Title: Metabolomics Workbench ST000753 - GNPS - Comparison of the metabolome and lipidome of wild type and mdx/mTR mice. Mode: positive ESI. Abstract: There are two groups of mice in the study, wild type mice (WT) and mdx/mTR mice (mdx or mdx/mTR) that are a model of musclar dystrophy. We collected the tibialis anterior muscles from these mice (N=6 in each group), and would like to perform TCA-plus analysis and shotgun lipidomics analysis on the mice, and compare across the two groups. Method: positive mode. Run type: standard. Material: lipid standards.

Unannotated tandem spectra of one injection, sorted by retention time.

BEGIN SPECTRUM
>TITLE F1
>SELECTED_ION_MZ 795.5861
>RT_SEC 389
579.532: 1.000
778.559: 0.196
795.579: 0.204
END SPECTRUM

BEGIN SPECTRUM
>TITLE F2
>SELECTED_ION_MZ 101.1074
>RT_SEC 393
59.063: 0.460
60.045: 0.073
60.049: 0.171
60.057: 0.038
83.000: 0.030
83.090: 0.074
84.088: 0.089
101.109: 1.000
END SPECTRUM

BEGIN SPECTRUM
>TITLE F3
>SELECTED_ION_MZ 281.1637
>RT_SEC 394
121.028: 0.036
123.032: 0.031
149.022: 0.529
150.025: 0.794
151.028: 1.000
205.087: 0.036
206.088: 0.082
207.091: 0.209
281.166: 0.280
END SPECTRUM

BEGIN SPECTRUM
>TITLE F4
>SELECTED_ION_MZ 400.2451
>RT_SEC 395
88.114: 1.000
311.285: 0.393
400.249: 0.575
END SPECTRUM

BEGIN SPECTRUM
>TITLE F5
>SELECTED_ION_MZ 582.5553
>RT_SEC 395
59.064: 0.112
179.031: 0.056
191.105: 0.216
235.096: 0.032
253.115: 0.066
301.139: 0.308
303.142: 0.454
491.383: 0.093
523.406: 0.143
547.444: 0.391
565.451: 0.099
565.487: 0.149
582.550: 1.000
END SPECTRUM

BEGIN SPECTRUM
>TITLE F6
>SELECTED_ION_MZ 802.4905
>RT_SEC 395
445.205: 0.183
532.234: 0.152
715.465: 0.455
802.499: 1.000
END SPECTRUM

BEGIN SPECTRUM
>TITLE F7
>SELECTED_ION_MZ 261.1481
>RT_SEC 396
98.975: 1.000
99.978: 0.119
140.004: 0.564
141.048: 0.142
158.992: 0.225
159.008: 0.451
159.025: 0.150
159.040: 0.225
201.056: 0.254
220.093: 0.177
226.117: 0.269
END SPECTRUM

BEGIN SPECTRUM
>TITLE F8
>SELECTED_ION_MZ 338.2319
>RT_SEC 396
59.063: 1.000
60.066: 0.200
60.083: 0.185
88.113: 0.043
149.023: 0.035
303.303: 0.060
321.196: 0.080
321.315: 0.082
END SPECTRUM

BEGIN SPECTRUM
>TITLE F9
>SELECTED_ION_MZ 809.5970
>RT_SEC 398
579.535: 1.000
721.473: 0.102
722.480: 0.781
792.556: 0.088
792.579: 0.072
792.604: 0.041
809.606: 0.168
END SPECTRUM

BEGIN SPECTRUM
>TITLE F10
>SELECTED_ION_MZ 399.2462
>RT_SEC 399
59.060: 0.024
59.066: 0.010
59.069: 0.010
83.089: 0.012
88.114: 0.006
95.088: 0.019
101.096: 0.053
173.092: 0.014
175.013: 0.026
199.081: 0.028
209.081: 0.029
256.971: 0.074
279.053: 0.055
299.160: 0.191
317.117: 0.105
338.964: 0.188
338.979: 0.038
339.020: 0.048
339.102: 0.012
358.156: 0.083
381.309: 0.013
381.327: 0.038
399.244: 1.000
END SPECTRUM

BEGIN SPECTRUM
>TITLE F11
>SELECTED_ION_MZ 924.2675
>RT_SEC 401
221.084: 0.010
223.063: 0.018
266.999: 0.019
281.050: 0.052
297.082: 0.019
341.017: 0.064
355.070: 0.226
371.101: 0.258
415.037: 0.009
429.089: 0.209
445.119: 0.168
503.106: 0.033
519.138: 0.036
577.128: 0.010
651.142: 0.013
889.233: 0.159
924.270: 1.000
END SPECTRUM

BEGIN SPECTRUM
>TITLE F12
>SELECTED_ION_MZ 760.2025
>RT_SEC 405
207.031: 0.011
223.063: 0.046
266.999: 0.034
281.051: 0.075
297.083: 0.026
341.019: 0.027
355.070: 0.287
371.101: 0.359
429.088: 0.089
445.118: 0.039
447.100: 0.013
760.201: 1.000
END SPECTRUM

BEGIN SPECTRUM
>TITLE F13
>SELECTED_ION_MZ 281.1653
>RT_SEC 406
121.027: 0.044
123.035: 0.031
149.021: 0.539
150.025: 0.884
151.026: 1.000
206.088: 0.097
207.090: 0.201
281.166: 0.332
END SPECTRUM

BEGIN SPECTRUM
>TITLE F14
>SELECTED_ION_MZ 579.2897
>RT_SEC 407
301.140: 1.000
579.290: 0.201
END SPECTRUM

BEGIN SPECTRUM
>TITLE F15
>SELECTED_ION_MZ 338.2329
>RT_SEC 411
59.063: 1.000
60.065: 0.165
60.083: 0.254
279.159: 0.071
280.102: 0.045
321.301: 0.082
321.319: 0.076
END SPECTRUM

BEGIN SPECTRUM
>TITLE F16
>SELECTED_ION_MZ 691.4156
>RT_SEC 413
301.140: 0.288
413.266: 1.000
691.414: 0.348
END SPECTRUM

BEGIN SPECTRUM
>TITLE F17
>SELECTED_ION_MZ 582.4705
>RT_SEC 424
137.094: 0.022
165.089: 0.490
181.046: 0.040
182.056: 0.022
183.091: 0.024
193.086: 0.200
210.129: 0.034
211.096: 0.311
271.114: 0.030
282.289: 0.022
301.140: 0.032
302.142: 0.116
303.144: 0.071
303.160: 0.023
311.261: 0.056
452.345: 0.034
453.340: 0.141
463.380: 0.627
519.482: 0.024
537.535: 0.172
547.470: 0.187
564.540: 0.075
565.330: 0.025
565.408: 0.031
565.465: 0.149
580.630: 0.019
582.471: 1.000
END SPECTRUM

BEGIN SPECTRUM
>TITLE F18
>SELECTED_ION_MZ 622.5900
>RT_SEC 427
59.064: 0.038
71.062: 0.384
264.262: 0.020
265.264: 0.015
327.079: 0.024
527.225: 0.048
554.552: 0.037
557.270: 0.051
571.501: 0.015
574.518: 0.075
587.305: 0.015
605.482: 0.129
605.509: 0.023
605.636: 0.015
622.588: 1.000
END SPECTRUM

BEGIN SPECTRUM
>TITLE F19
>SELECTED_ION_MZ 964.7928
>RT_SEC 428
413.264: 0.188
574.516: 1.000
964.792: 0.632
END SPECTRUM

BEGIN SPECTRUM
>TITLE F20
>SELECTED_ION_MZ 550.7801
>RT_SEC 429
59.066: 0.083
282.288: 0.061
421.221: 0.222
490.267: 0.160
522.481: 0.330
533.451: 0.250
534.528: 1.000
END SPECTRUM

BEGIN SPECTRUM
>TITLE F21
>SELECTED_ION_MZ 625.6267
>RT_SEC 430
74.098: 0.127
88.113: 0.022
264.267: 0.088
282.272: 0.029
477.389: 0.024
516.522: 0.028
534.520: 0.457
538.540: 0.025
552.532: 0.198
625.625: 1.000
END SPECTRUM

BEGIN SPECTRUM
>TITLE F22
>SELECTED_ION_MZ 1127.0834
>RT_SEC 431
574.516: 1.000
575.520: 0.977
END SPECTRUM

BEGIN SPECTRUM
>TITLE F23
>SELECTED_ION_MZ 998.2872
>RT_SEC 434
221.084: 0.006
223.064: 0.007
267.002: 0.008
281.052: 0.030
297.081: 0.009
341.019: 0.033
355.068: 0.117
371.101: 0.125
415.033: 0.005
429.089: 0.095
445.120: 0.096
503.108: 0.050
519.136: 0.026
725.171: 0.008
963.246: 0.081
995.114: 0.008
998.286: 1.000
END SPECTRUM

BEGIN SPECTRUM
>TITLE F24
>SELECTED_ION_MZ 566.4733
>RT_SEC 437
57.073: 0.035
149.099: 0.042
167.111: 0.055
195.101: 0.248
213.114: 0.044
278.285: 0.055
419.396: 0.048
437.397: 0.035
447.393: 0.046
449.387: 0.034
465.391: 1.000
505.465: 0.074
531.472: 0.069
548.535: 0.035
548.556: 0.067
549.446: 0.409
566.474: 0.636
END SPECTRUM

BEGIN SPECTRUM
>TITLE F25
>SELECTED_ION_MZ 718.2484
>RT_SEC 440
184.071: 0.636
185.082: 0.055
412.027: 0.163
579.512: 0.484
579.534: 1.000
586.203: 0.097
END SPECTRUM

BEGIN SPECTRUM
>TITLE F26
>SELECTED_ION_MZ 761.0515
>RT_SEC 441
184.071: 0.019
445.201: 0.046
492.264: 0.008
492.347: 0.079
493.346: 0.014
493.367: 0.015
569.206: 0.006
579.503: 0.008
579.532: 0.168
580.538: 0.173
603.910: 0.014
604.410: 0.060
611.268: 0.009
625.926: 0.015
628.273: 0.050
628.297: 0.010
629.258: 0.009
629.292: 0.012
671.297: 0.009
671.326: 0.030
672.304: 0.027
715.457: 0.067
716.442: 0.019
716.487: 0.009
739.528: 0.057
739.557: 0.006
758.490: 0.022
758.535: 0.032
759.509: 0.036
761.048: 1.000
END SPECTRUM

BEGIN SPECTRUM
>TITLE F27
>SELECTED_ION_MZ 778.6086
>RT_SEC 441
473.334: 0.017
579.533: 0.461
720.554: 0.272
743.620: 0.025
778.604: 1.000
END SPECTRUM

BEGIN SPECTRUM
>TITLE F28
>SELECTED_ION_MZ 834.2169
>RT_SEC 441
223.069: 0.043
267.002: 0.036
281.054: 0.054
297.085: 0.009
341.012: 0.023
355.073: 0.173
371.100: 0.186
371.126: 0.012
429.096: 0.088
445.118: 0.100
447.094: 0.019
519.147: 0.023
563.055: 0.009
731.439: 0.028
773.487: 0.007
774.465: 0.039
834.220: 1.000
END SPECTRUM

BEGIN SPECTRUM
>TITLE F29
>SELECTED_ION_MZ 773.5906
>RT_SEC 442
184.073: 0.117
601.517: 0.061
725.504: 0.114
762.599: 1.000
773.593: 0.252
END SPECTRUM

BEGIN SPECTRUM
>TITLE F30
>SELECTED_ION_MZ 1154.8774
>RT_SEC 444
184.072: 0.053
588.537: 0.034
589.534: 0.043
725.508: 0.054
726.513: 0.038
762.602: 0.510
763.602: 0.279
784.586: 0.875
785.581: 0.378
785.622: 0.044
1154.884: 1.000
END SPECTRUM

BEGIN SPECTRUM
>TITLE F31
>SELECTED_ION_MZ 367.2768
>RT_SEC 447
88.113: 1.000
89.116: 0.359
279.093: 0.031
322.316: 0.050
END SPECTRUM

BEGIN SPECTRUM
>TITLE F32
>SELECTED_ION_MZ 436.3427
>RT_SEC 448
71.085: 0.019
149.024: 0.238
158.155: 0.017
167.031: 0.039
167.037: 0.029
261.040: 0.027
275.164: 0.038
279.157: 0.053
377.124: 0.124
377.169: 0.015
391.283: 0.449
419.310: 0.047
419.325: 0.019
419.345: 0.025
419.356: 0.031
436.345: 1.000
END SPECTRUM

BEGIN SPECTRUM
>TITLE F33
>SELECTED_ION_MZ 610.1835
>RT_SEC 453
147.064: 0.019
221.083: 0.035
221.093: 0.014
267.000: 0.036
281.051: 0.121
355.070: 0.408
400.991: 0.029
415.046: 0.043
577.116: 0.045
610.184: 1.000
END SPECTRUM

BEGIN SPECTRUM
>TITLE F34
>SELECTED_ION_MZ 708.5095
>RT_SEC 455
495.265: 0.087
551.327: 0.118
607.390: 0.198
663.455: 0.467
708.511: 1.000
END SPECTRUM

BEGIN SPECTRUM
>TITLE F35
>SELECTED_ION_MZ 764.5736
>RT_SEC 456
101.108: 0.007
102.129: 0.174
184.074: 0.046
185.076: 0.010
495.266: 0.019
551.329: 0.030
579.535: 0.196
607.392: 0.058
663.453: 0.161
762.135: 0.010
764.575: 1.000
END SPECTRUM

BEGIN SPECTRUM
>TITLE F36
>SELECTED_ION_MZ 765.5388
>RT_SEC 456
102.129: 0.971
103.088: 0.036
103.132: 0.156
184.073: 0.087
496.278: 0.046
551.326: 0.052
552.333: 0.093
579.541: 0.098
580.537: 1.000
607.391: 0.048
608.394: 0.172
663.453: 0.172
664.454: 0.637
763.124: 0.049
END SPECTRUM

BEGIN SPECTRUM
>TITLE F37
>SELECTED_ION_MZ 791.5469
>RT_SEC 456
87.056: 0.096
129.102: 0.375
685.430: 0.109
791.544: 1.000
END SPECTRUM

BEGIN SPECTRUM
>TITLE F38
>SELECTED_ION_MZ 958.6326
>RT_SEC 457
551.327: 0.040
607.390: 0.164
663.454: 1.000
680.481: 0.185
958.634: 0.044
END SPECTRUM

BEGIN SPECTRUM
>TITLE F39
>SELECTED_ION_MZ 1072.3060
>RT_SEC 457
221.084: 0.007
266.995: 0.009
281.051: 0.031
297.079: 0.006
341.017: 0.033
355.069: 0.131
371.100: 0.120
415.049: 0.008
429.087: 0.089
445.120: 0.094
503.109: 0.038
519.137: 0.014
577.133: 0.012
799.184: 0.005
815.204: 0.005
815.247: 0.008
1021.250: 0.009
1037.267: 0.104
1072.308: 1.000
END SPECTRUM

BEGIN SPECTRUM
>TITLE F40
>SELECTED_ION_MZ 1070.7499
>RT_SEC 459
607.393: 0.076
663.450: 1.000
680.479: 0.326
1070.761: 0.232
END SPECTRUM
